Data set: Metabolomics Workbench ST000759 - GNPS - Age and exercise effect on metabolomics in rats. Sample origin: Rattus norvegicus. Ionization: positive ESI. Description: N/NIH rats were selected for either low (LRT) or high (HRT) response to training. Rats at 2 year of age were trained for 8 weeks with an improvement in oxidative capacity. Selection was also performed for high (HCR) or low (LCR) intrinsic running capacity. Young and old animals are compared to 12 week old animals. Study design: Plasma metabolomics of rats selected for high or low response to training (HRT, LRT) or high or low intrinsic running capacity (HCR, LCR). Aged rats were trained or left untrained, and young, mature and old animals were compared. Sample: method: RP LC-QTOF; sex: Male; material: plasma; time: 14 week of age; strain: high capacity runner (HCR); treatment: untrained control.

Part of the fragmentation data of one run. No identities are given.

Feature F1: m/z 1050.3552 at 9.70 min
VS > 70 %:
1050.352
M 10–30 %:
88.112
W ≤ 10 %:
100.114	949.712	965.678	990.638

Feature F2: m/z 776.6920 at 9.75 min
VS > 70 %:
776.693
M 10–30 %:
88.114
W ≤ 10 %:
102.134	133.093	177.117	184.072	591.355	591.379	691.593	716.454	741.621	759.554	759.661	759.711

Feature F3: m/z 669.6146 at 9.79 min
VS > 70 %:
367.336	651.615
S 30–70 %:
385.353
M 10–30 %:
213.173
W ≤ 10 %:
88.116	125.133	133.100	227.181	266.248	273.264	365.322	369.350	370.363	652.630

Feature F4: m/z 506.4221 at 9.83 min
VS > 70 %:
116.143
S 30–70 %:
506.417
M 10–30 %:
88.113	102.130
W ≤ 10 %:
123.075

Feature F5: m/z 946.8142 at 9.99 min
VS > 70 %:
599.504	649.520	929.760
M 10–30 %:
601.518	647.503	651.537
W ≤ 10 %:
263.237	295.243	313.254	337.275	597.487	625.514	911.750	943.758

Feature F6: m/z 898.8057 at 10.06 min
VS > 70 %:
600.507	601.512	881.751
S 30–70 %:
598.493	599.498	602.523	603.525
M 10–30 %:
576.508	577.509	597.486
W ≤ 10 %:
575.501	624.505	625.512	863.739

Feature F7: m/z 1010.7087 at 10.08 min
VS > 70 %:
925.726	1010.704
M 10–30 %:
952.751
W ≤ 10 %:
429.372	928.739

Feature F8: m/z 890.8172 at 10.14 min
VS > 70 %:
890.812
M 10–30 %:
88.114
W ≤ 10 %:
264.269	573.493	575.502	577.518	579.539	586.592	599.510	601.513	603.529	605.556	873.749	873.777

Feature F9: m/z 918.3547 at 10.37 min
VS > 70 %:
613.891	918.350
M 10–30 %:
612.886	614.899

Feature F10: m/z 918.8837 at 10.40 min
VS > 70 %:
613.892
M 10–30 %:
614.896
W ≤ 10 %:
88.113	612.886

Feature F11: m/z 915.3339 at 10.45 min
VS > 70 %:
915.333
S 30–70 %:
610.873	611.880
M 10–30 %:
612.885
W ≤ 10 %:
609.865	613.890	614.897

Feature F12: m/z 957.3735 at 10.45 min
VS > 70 %:
957.365
W ≤ 10 %:
59.062	939.778	940.808	953.760	954.750

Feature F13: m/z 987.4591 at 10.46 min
VS > 70 %:
88.113	905.759
W ≤ 10 %:
89.118	867.747	929.745	929.778

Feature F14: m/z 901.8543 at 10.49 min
VS > 70 %:
602.523	604.538	884.780
S 30–70 %:
577.518	578.523	599.503	600.508	601.519	603.535	628.538
M 10–30 %:
580.538	606.553	627.534	866.768

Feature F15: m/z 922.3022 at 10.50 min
VS > 70 %:
922.298
S 30–70 %:
88.112
W ≤ 10 %:
89.115	102.126	577.516	615.894	616.878	649.495	649.522	904.768	905.349	905.390

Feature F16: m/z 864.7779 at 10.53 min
VS > 70 %:
565.513	577.514	591.530
S 30–70 %:
563.499	567.521	576.510	590.526	605.542	607.558
M 10–30 %:
562.487	564.507	566.523	604.536	606.551

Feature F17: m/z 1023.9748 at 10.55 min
VS > 70 %:
88.113
M 10–30 %:
632.616	881.764
W ≤ 10 %:
89.117	605.548	632.646	865.794	988.790	1020.638

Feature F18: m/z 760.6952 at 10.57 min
VS > 70 %:
88.114	760.691
S 30–70 %:
184.073
W ≤ 10 %:
88.078	116.145	185.072

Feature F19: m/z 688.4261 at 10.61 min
VS > 70 %:
369.351
S 30–70 %:
503.301
W ≤ 10 %:
89.061	133.086	147.115	161.132	165.157	177.111	397.208	415.218	459.285	483.363	671.483	688.430

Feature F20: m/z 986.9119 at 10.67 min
VS > 70 %:
986.905
M 10–30 %:
102.128
W ≤ 10 %:
88.113	100.114

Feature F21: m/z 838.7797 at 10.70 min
VS > 70 %:
838.781
S 30–70 %:
565.521
M 10–30 %:
537.488	551.500	579.537
W ≤ 10 %:
523.462	593.541	593.566	621.584	761.497	773.549	779.607	791.540	791.567

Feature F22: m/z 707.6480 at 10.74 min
VS > 70 %:
707.646
M 10–30 %:
59.062	384.370	385.373
W ≤ 10 %:
150.134	175.150	257.236	305.242	311.257	383.364	386.367	386.384	690.626	690.708

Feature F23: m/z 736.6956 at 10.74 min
VS > 70 %:
88.113	736.692
S 30–70 %:
701.572
M 10–30 %:
179.001	431.271	431.297
W ≤ 10 %:
88.079	116.145	194.996	333.158	335.166	369.362	683.562	719.716

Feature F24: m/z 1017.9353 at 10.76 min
VS > 70 %:
1017.936
M 10–30 %:
369.352	883.784
W ≤ 10 %:
147.116	257.232	647.574	649.580	672.601	696.611	704.677	737.687	935.800	959.812	1000.849

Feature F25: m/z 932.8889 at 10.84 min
VS > 70 %:
633.577
S 30–70 %:
603.533	604.540	605.542	630.557	631.563	632.571	634.588	635.591	915.830
M 10–30 %:
576.508	602.524	658.587	659.589

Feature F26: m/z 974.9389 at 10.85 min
VS > 70 %:
88.112
S 30–70 %:
873.774
M 10–30 %:
872.770
W ≤ 10 %:
100.114	889.761

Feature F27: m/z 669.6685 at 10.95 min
VS > 70 %:
369.353	370.357
W ≤ 10 %:
135.117	147.117	161.132

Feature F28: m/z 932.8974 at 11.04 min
VS > 70 %:
603.536	631.567	633.583	635.598
S 30–70 %:
575.505	605.552	659.599
M 10–30 %:
577.521	661.614
W ≤ 10 %:
263.238	549.487	607.563	687.631	915.839

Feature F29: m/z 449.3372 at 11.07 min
VS > 70 %:
449.336
S 30–70 %:
59.063
W ≤ 10 %:
88.113	89.117	102.128	103.133	149.025	265.135	283.151	284.990	310.996	350.343	414.286	431.086

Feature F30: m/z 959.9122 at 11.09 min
VS > 70 %:
660.601	662.617
S 30–70 %:
601.520	602.523	659.598	661.613	942.852
M 10–30 %:
574.491	575.503	576.507	658.586	685.611	686.616	688.630

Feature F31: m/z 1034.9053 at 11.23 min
VS > 70 %:
1034.902
M 10–30 %:
689.645
W ≤ 10 %:
311.235	425.404	649.522	715.665	735.624	737.631	952.843	965.847	965.882	1001.822	1017.863	1017.919

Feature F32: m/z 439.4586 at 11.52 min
VS > 70 %:
88.113
S 30–70 %:
439.463
M 10–30 %:
102.128	352.358
W ≤ 10 %:
59.063	338.210	352.190	352.231	357.151	379.231	422.357

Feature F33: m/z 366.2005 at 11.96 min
VS > 70 %:
279.094
S 30–70 %:
88.113
M 10–30 %:
201.047	366.200

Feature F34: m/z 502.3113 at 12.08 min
VS > 70 %:
502.318
S 30–70 %:
88.113
W ≤ 10 %:
102.129	357.157	359.204	414.263	415.203	442.027	485.351

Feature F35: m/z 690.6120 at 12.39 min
VS > 70 %:
369.352
S 30–70 %:
690.617
W ≤ 10 %:
147.116	673.504

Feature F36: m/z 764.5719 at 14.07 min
VS > 70 %:
764.574
M 10–30 %:
579.534
W ≤ 10 %:
88.114	102.128	184.072	413.267	663.452

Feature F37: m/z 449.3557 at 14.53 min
VS > 70 %:
59.063
W ≤ 10 %:
88.113	102.128

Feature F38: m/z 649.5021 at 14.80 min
VS > 70 %:
562.402
M 10–30 %:
88.113

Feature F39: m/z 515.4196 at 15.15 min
VS > 70 %:
515.419
M 10–30 %:
88.113	143.016	329.215	455.222
W ≤ 10 %:
89.006	102.129	115.021	125.109	161.029	413.266	414.270	437.208	455.185

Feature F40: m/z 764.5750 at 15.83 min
VS > 70 %:
764.576
M 10–30 %:
102.128	579.537
W ≤ 10 %:
184.075	413.269	663.453

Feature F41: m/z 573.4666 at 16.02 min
VS > 70 %:
573.464
M 10–30 %:
59.062
W ≤ 10 %:
88.114	413.255	413.275	415.276	453.186	513.197	513.224	513.248	522.290	538.486	538.507	556.418

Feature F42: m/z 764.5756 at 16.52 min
VS > 70 %:
764.573
M 10–30 %:
102.128	579.535
W ≤ 10 %:
413.264	537.494	663.449

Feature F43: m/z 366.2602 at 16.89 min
VS > 70 %:
279.094
S 30–70 %:
88.113
M 10–30 %:
201.046	366.263

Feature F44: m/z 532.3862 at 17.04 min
VS > 70 %:
515.413
S 30–70 %:
329.214	532.383
M 10–30 %:
143.016	515.360
W ≤ 10 %:
55.021	115.021	161.027	277.217	347.228	403.234

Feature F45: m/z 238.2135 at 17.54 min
VS > 70 %:
88.113
M 10–30 %:
196.144
W ≤ 10 %:
84.082	98.976	112.051	137.032	137.073	154.061	154.098	179.082	179.154	196.109	220.135	221.154

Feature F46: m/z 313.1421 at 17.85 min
VS > 70 %:
91.055	149.023
S 30–70 %:
205.084	313.147
W ≤ 10 %:
65.041	84.083	88.116	128.038	212.135	239.066	259.944	296.194

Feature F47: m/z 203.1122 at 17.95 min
VS > 70 %:
82.999	101.009	143.055
S 30–70 %:
203.113
M 10–30 %:
143.018
W ≤ 10 %:
102.093	111.004	119.019	161.068	186.112

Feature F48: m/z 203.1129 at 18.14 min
VS > 70 %:
82.998	101.009	143.055
S 30–70 %:
203.111
M 10–30 %:
143.019
W ≤ 10 %:
161.065	161.094	185.130

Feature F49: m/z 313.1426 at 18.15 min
VS > 70 %:
91.055	149.023
S 30–70 %:
313.144
M 10–30 %:
205.084
W ≤ 10 %:
65.040	88.112	121.027	192.916	239.070	252.963	253.006	253.040	295.184	296.194

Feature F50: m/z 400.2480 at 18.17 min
VS > 70 %:
88.113
S 30–70 %:
339.972	400.247
M 10–30 %:
256.967	257.968	338.969
W ≤ 10 %:
88.078	180.975	219.920	275.983	279.980	280.031	340.013	355.910

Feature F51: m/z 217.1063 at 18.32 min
VS > 70 %:
98.976	217.103
S 30–70 %:
157.017
M 10–30 %:
158.012
W ≤ 10 %:
54.989	99.048	111.045	114.916	139.007	155.071	157.055	159.030	173.082	174.942

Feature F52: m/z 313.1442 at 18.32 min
VS > 70 %:
91.055	149.024
S 30–70 %:
205.086	313.143
W ≤ 10 %:
65.042	88.118	100.112	121.028	181.079	192.910	239.069	253.154	296.203
